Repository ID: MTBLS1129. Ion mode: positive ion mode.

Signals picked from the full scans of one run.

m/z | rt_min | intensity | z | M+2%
257.979 | 5.09 | 5.0e3 | - | -
260.925 | 5.09 | 4.8e3 | - | -
308.124 | 5.09 | 4.9e3 | - | -
286.144 | 5.10 | 1.5e4 | - | -
272.936 | 5.10 | 1.1e4 | - | -
168.023 | 5.10 | 3.4e3 | - | -
443.233 | 5.11 | 8.0e3 | 1 | -
318.107 | 5.12 | 1.2e4 | 1 | 53
535.204 | 5.12 | 8.3e3 | 1 | 97
244.264 | 5.13 | 3.2e3 | - | -
257.979 | 5.13 | 4.8e3 | - | -
460.329 | 5.13 | 3.3e3 | 1 | -
185.114 | 5.16 | 5.2e3 | - | -
254.246 | 5.17 | 1.4e4 | 1 | -
327.008 | 5.17 | 4.0e3 | - | -
251.000 | 5.17 | 3.5e3 | - | -
348.988 | 5.17 | 6.6e3 | - | -
350.986 | 5.17 | 6.1e3 | - | -
348.214 | 5.17 | 5.0e3 | 1 | -
329.006 | 5.17 | 4.0e3 | - | -
334.212 | 5.17 | 2.9e3 | - | -
219.898 | 5.18 | 5.7e3 | - | -
274.182 | 5.18 | 4.5e3 | - | -
257.979 | 5.18 | 5.0e3 | - | -
282.907 | 5.20 | 4.4e3 | - | -
341.208 | 5.21 | 1.6e4 | 1 | -
272.936 | 5.21 | 1.0e4 | - | -
256.299 | 5.22 | 6.9e3 | - | -
137.987 | 5.22 | 4.1e3 | - | -
334.294 | 5.22 | 3.9e3 | - | -
169.976 | 5.23 | 4.0e3 | - | -
228.267 | 5.24 | 5.7e3 | 1 | -
287.163 | 5.24 | 5.6e3 | - | -
257.975 | 5.24 | 4.9e3 | - | -
229.139 | 5.27 | 3.0e3 | - | -
238.216 | 5.28 | 6.0e3 | 1 | -
359.220 | 5.29 | 3.1e3 | - | -
257.979 | 5.30 | 5.0e3 | - | -
260.238 | 5.30 | 3.0e3 | - | -
126.989 | 5.31 | 5.1e3 | - | -
174.127 | 5.33 | 2.2e4 | 1 | -
247.891 | 5.33 | 3.4e3 | - | -
209.190 | 5.34 | 5.0e3 | - | -
298.275 | 5.35 | 4.6e3 | - | -
168.027 | 5.35 | 3.6e3 | - | -
324.233 | 5.37 | 6.0e3 | 1 | -
242.285 | 5.38 | 3.5e3 | - | -
257.979 | 5.39 | 4.6e3 | - | -
272.936 | 5.40 | 9.9e3 | - | -
786.593 | 5.40 | 3.2e3 | - | -
272.933 | 5.42 | 9.8e3 | - | -
453.169 | 5.42 | 7.6e3 | - | -
415.211 | 5.42 | 7.9e3 | 1 | -
514.314 | 5.42 | 5.1e3 | 1 | -
247.891 | 5.43 | 3.5e3 | - | -
273.955 | 5.43 | 4.3e3 | - | -
358.295 | 5.44 | 1.1e4 | 1 | -
168.023 | 5.44 | 3.5e3 | - | -
293.207 | 5.45 | 7.1e3 | - | -
362.173 | 5.45 | 6.5e3 | 1 | -
459.465 | 5.45 | 1.7e4 | - | -
238.109 | 5.45 | 1.3e4 | 2 | -
325.138 | 5.45 | 5.7e3 | 1 | -
307.127 | 5.45 | 4.7e3 | - | -
165.046 | 5.45 | 3.2e3 | - | -
159.076 | 5.46 | 4.7e3 | - | -
268.261 | 5.46 | 6.1e3 | 1 | -
272.936 | 5.49 | 9.6e3 | - | -
337.235 | 5.49 | 5.4e3 | 1 | -
293.210 | 5.50 | 1.1e4 | 1 | -
226.145 | 5.50 | 3.8e3 | 2 | -
462.342 | 5.51 | 9.6e3 | 1 | -
395.326 | 5.51 | 6.7e3 | - | -
61.007 | 5.51 | 6.4e3 | - | -
362.888 | 5.51 | 2.3e4 | - | -
88.954 | 5.51 | 1.7e4 | - | -
188.920 | 5.51 | 1.3e4 | - | -
316.054 | 5.51 | 9.9e3 | - | -
101.951 | 5.51 | 8.3e3 | - | -
273.955 | 5.51 | 6.5e3 | - | -
192.939 | 5.51 | 3.7e3 | - | -
77.039 | 5.51 | 3.3e3 | - | -
81.521 | 5.52 | 2.2e4 | - | -
158.960 | 5.52 | 1.2e4 | - | -
256.954 | 5.52 | 4.7e3 | - | -
311.147 | 5.52 | 4.0e3 | 1 | -
225.090 | 5.52 | 3.0e3 | - | -
539.211 | 5.52 | 1.6e4 | 1 | -
229.139 | 5.53 | 3.3e3 | - | -
176.971 | 5.54 | 4.1e3 | - | -
272.200 | 5.55 | 1.2e4 | 1 | -
256.168 | 5.55 | 6.2e3 | 1 | -
258.281 | 5.56 | 4.3e3 | - | -
318.299 | 5.57 | 1.0e4 | 1 | -
82.015 | 5.58 | 3.9e3 | - | -
236.999 | 5.58 | 3.4e3 | - | -
73.531 | 5.59 | 3.6e3 | - | -
542.324 | 5.60 | 8.3e3 | 1 | 8
282.903 | 5.60 | 4.9e3 | - | -
455.382 | 5.62 | 1.7e4 | 1 | 5
175.132 | 5.62 | 7.6e3 | 1 | -
382.316 | 5.62 | 6.3e3 | 1 | 12
375.213 | 5.62 | 4.4e3 | 1 | -
468.309 | 5.63 | 1.1e4 | 1 | -
149.059 | 5.63 | 3.6e3 | - | -
321.131 | 5.63 | 8.0e3 | 1 | -
416.390 | 5.64 | 5.2e3 | 1 | -
217.104 | 5.64 | 3.1e3 | - | -
272.936 | 5.65 | 9.8e3 | - | -
418.401 | 5.65 | 3.4e3 | 1 | -
500.275 | 5.66 | 7.5e3 | 1 | -
518.324 | 5.67 | 7.5e3 | - | -
396.310 | 5.67 | 5.4e3 | 1 | -
231.907 | 5.68 | 5.8e3 | - | -
494.323 | 5.69 | 1.0e4 | 1 | -
384.295 | 5.69 | 4.0e3 | 1 | -
261.110 | 5.69 | 3.3e3 | - | -
389.255 | 5.69 | 3.0e3 | - | -
104.106 | 5.69 | 6.7e3 | - | -
290.638 | 5.69 | 6.7e3 | 2 | -
215.092 | 5.70 | 5.3e3 | - | -
350.255 | 5.70 | 7.8e3 | 1 | 10
446.310 | 5.70 | 3.6e3 | - | -
640.344 | 5.72 | 4.7e3 | 1 | -
416.316 | 5.72 | 4.3e3 | - | -
236.999 | 5.72 | 3.0e3 | - | -
229.269 | 5.73 | 3.8e3 | - | -
518.322 | 5.74 | 1.5e4 | 1 | -
664.346 | 5.74 | 1.1e4 | 1 | 7
278.638 | 5.74 | 4.1e3 | - | -
184.984 | 5.74 | 3.9e3 | - | -
273.169 | 5.74 | 3.1e3 | - | -
149.060 | 5.75 | 8.6e3 | - | -
257.979 | 5.75 | 3.9e3 | - | -
300.289 | 5.75 | 1.3e4 | 1 | -
258.623 | 5.75 | 3.3e3 | - | -
252.266 | 5.75 | 3.2e3 | - | -
261.110 | 5.75 | 3.0e3 | - | -
478.294 | 5.76 | 2.0e4 | 1 | -
322.268 | 5.76 | 3.5e3 | 1 | -
520.338 | 5.76 | 2.9e3 | - | -
524.274 | 5.77 | 5.3e3 | - | -
393.261 | 5.77 | 4.4e3 | 1 | -
540.240 | 5.77 | 5.4e3 | 1 | -
452.277 | 5.78 | 4.0e3 | 1 | -
261.110 | 5.79 | 3.0e3 | - | -
354.280 | 5.79 | 3.8e3 | - | -
266.638 | 5.81 | 8.7e3 | - | -
104.106 | 5.81 | 8.3e3 | - | -
516.307 | 5.81 | 3.8e3 | - | -
416.343 | 5.81 | 3.0e3 | 1 | -
635.250 | 5.81 | 2.9e3 | 1 | -
710.324 | 5.81 | 3.3e3 | 1 | -
726.288 | 5.82 | 5.5e3 | 1 | -
363.650 | 5.82 | 5.5e3 | 2 | -
319.224 | 5.82 | 3.8e3 | - | -
255.193 | 5.83 | 2.1e4 | 1 | -
640.343 | 5.83 | 1.5e4 | 1 | 7
270.622 | 5.83 | 5.6e3 | 2 | -
659.250 | 5.84 | 1.4e4 | 1 | 6
643.281 | 5.84 | 8.1e3 | 1 | 11
351.650 | 5.84 | 6.6e3 | 2 | -
330.129 | 5.84 | 6.3e3 | 2 | -
339.649 | 5.84 | 3.2e3 | 2 | -
229.142 | 5.84 | 3.1e3 | - | -
702.292 | 5.84 | 5.5e3 | 1 | -
686.324 | 5.84 | 3.8e3 | 1 | -
570.281 | 5.85 | 2.3e4 | 1 | 5
372.309 | 5.85 | 8.4e3 | 1 | -
277.236 | 5.85 | 6.7e3 | 1 | -
430.403 | 5.85 | 3.2e3 | 1 | -
592.261 | 5.85 | 3.0e3 | - | -
258.278 | 5.85 | 7.1e3 | 1 | -
608.229 | 5.85 | 4.2e3 | 1 | -
304.299 | 5.86 | 9.2e3 | 1 | -
546.282 | 5.86 | 2.1e4 | 1 | -
321.261 | 5.86 | 1.6e4 | 1 | -
432.418 | 5.86 | 6.5e3 | 1 | -
584.231 | 5.86 | 4.1e3 | 1 | -
257.979 | 5.86 | 3.6e3 | - | -
568.260 | 5.86 | 3.3e3 | - | -
511.156 | 5.87 | 2.0e4 | 1 | 4
527.131 | 5.87 | 1.2e4 | 1 | 12
302.215 | 5.87 | 5.5e3 | - | -
292.617 | 5.87 | 3.6e3 | 2 | -
279.233 | 5.88 | 6.9e3 | - | -
385.273 | 5.88 | 1.9e4 | 1 | 15
337.274 | 5.88 | 1.3e4 | 1 | 8
548.276 | 5.88 | 6.4e3 | 1 | -
503.187 | 5.88 | 6.0e3 | - | -
282.625 | 5.88 | 5.5e3 | 2 | -
521.196 | 5.88 | 5.4e3 | 1 | -
231.907 | 5.88 | 4.9e3 | - | -
500.272 | 5.88 | 4.0e3 | 1 | -
516.241 | 5.88 | 3.5e3 | 1 | -
247.891 | 5.88 | 3.2e3 | - | -
256.299 | 5.89 | 5.5e3 | 1 | -
564.240 | 5.89 | 4.4e3 | - | -
473.197 | 5.89 | 4.3e3 | 1 | -
497.198 | 5.90 | 8.9e3 | 1 | -
